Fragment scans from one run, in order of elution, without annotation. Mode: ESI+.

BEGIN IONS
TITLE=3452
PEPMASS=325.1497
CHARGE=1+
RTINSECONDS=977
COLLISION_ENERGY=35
144.980 4
163.086 86
181.133 23
268.167 38
269.145 100
307.103 6
308.134 4
316.348 9
END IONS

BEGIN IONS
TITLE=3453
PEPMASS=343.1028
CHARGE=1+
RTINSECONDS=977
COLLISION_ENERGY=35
163.005 74
181.144 100
197.231 7
283.116 7
297.018 7
308.028 7
320.763 8
325.190 31
333.954 86
334.699 8
END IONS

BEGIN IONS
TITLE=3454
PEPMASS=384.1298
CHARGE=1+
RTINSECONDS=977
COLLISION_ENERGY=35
303.090 37
315.048 19
316.057 38
324.080 11
337.814 29
356.303 12
366.243 100
367.159 19
375.219 47
376.176 18
END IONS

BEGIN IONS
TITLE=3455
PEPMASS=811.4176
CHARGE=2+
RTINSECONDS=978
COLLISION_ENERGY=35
666.306 12
680.240 52
680.936 13
722.852 14
736.764 100
737.461 33
788.464 24
794.020 9
1164.489 8
1165.496 18
END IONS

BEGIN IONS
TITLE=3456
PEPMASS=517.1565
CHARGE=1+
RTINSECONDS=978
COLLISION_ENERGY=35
163.117 100
324.828 53
344.322 38
354.812 30
383.192 23
411.174 20
462.930 10
482.282 11
499.169 33
507.919 17
END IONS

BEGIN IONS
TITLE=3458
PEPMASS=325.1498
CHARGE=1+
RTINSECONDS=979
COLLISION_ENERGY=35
145.061 3
163.046 100
181.009 23
268.127 23
269.218 82
307.241 5
316.195 7
END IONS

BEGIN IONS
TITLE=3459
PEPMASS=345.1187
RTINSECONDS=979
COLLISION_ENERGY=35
145.140 18
163.069 32
249.219 22
255.132 25
285.096 21
309.311 21
310.716 21
317.232 26
327.010 33
330.033 100
END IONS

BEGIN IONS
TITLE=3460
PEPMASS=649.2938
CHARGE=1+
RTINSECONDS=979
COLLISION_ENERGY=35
351.347 21
383.322 15
385.448 22
463.082 17
495.372 14
569.337 23
584.467 17
617.067 100
631.292 69
640.450 32
END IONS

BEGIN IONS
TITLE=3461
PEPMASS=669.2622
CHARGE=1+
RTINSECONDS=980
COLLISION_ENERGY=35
205.141 69
507.129 54
514.179 57
544.302 100
554.460 59
564.017 49
625.274 94
646.708 57
651.202 61
660.482 47
END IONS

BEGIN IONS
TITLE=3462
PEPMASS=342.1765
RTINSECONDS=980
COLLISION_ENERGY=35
162.938 60
207.133 19
245.181 20
267.019 15
273.905 100
298.089 14
324.278 96
325.238 20
332.865 19
335.683 15
END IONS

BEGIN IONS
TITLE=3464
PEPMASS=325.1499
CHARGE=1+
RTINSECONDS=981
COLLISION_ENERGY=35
144.913 3
163.045 100
181.099 21
268.171 20
269.166 50
307.112 5
316.115 10
END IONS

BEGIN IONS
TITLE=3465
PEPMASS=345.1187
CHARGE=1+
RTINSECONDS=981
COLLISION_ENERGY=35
163.111 29
182.980 8
219.015 6
249.146 9
275.028 14
323.148 13
327.263 32
330.199 49
336.413 100
337.286 14
END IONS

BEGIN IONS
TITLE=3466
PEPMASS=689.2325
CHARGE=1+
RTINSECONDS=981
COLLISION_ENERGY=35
380.149 57
544.502 26
561.104 35
600.464 33
618.432 59
628.536 27
653.860 36
663.491 61
671.402 62
672.321 100
END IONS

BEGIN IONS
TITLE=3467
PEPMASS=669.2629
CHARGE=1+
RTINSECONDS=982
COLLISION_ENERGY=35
205.177 29
399.149 19
416.194 15
458.873 19
541.810 25
544.028 18
569.240 37
609.421 48
625.273 100
651.190 50
END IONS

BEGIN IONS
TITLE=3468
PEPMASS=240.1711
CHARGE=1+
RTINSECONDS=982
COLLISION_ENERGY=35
222.153 100
END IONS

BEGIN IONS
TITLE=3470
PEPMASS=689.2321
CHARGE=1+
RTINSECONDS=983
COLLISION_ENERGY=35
510.322 22
527.018 23
561.249 18
573.550 27
615.275 21
618.093 34
627.436 19
661.443 31
671.299 73
672.387 100
END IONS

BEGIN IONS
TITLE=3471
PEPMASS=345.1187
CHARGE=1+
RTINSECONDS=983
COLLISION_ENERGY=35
163.139 39
165.149 24
249.078 47
290.821 18
308.804 61
317.129 17
318.015 29
327.198 62
330.033 100
337.376 21
END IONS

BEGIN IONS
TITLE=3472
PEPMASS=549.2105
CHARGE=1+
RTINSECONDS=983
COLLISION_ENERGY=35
188.087 45
205.081 100
END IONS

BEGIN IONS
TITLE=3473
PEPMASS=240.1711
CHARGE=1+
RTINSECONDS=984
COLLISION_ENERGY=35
222.168 100
END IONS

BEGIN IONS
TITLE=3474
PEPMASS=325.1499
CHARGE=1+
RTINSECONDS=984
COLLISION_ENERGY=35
163.098 54
181.052 19
268.116 35
269.154 100
282.086 4
307.116 5
END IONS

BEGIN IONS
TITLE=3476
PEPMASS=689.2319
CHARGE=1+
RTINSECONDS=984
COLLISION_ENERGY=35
380.146 38
509.180 16
525.304 18
561.396 34
614.628 17
618.361 81
653.851 18
670.645 25
671.436 56
672.281 100
END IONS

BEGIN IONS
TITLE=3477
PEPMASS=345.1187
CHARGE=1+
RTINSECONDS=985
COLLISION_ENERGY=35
183.031 35
249.017 42
249.823 21
285.048 36
291.147 42
299.829 16
308.931 20
327.117 100
330.065 71
337.341 19
END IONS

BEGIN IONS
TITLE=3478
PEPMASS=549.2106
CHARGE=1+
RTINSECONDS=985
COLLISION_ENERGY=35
188.196 49
205.062 100
END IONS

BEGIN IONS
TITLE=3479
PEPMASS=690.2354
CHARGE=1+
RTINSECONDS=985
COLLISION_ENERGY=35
517.447 29
520.496 21
553.267 25
591.387 30
617.994 39
619.343 59
661.382 24
671.573 48
672.254 66
673.398 100
END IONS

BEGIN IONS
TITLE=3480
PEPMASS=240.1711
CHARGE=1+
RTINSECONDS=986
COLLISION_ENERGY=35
222.139 100
END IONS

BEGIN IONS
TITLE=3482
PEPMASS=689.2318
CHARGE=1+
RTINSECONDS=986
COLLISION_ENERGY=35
380.175 19
527.398 12
543.315 12
561.339 20
573.148 12
614.229 11
615.378 13
618.443 41
671.390 57
672.335 100
END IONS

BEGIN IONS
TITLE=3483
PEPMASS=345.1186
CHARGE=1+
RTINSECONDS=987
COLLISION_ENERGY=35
165.057 22
213.053 16
231.075 18
249.113 50
285.078 25
290.882 17
309.220 57
327.088 64
330.160 100
336.742 25
END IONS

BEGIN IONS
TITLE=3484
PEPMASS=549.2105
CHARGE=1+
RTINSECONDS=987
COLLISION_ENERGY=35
188.068 42
205.165 100
END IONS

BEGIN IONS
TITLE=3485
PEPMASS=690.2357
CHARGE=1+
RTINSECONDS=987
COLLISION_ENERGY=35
380.272 16
591.387 13
616.294 14
618.567 14
619.370 28
633.367 15
646.376 13
662.393 13
672.347 75
673.308 100
END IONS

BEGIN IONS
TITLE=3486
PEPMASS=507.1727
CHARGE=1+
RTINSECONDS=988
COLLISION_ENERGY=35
205.118 10
222.078 10
333.272 100
360.391 11
386.951 27
422.345 12
433.451 15
479.076 10
489.244 34
497.696 13
END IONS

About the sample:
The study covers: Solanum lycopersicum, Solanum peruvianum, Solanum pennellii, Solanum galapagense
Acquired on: LTQ-FT (Thermo Fisher Scientific)
Sample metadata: cultivar: LA0716; tissue: fruit; organism: Solanum pennellii
Dataset: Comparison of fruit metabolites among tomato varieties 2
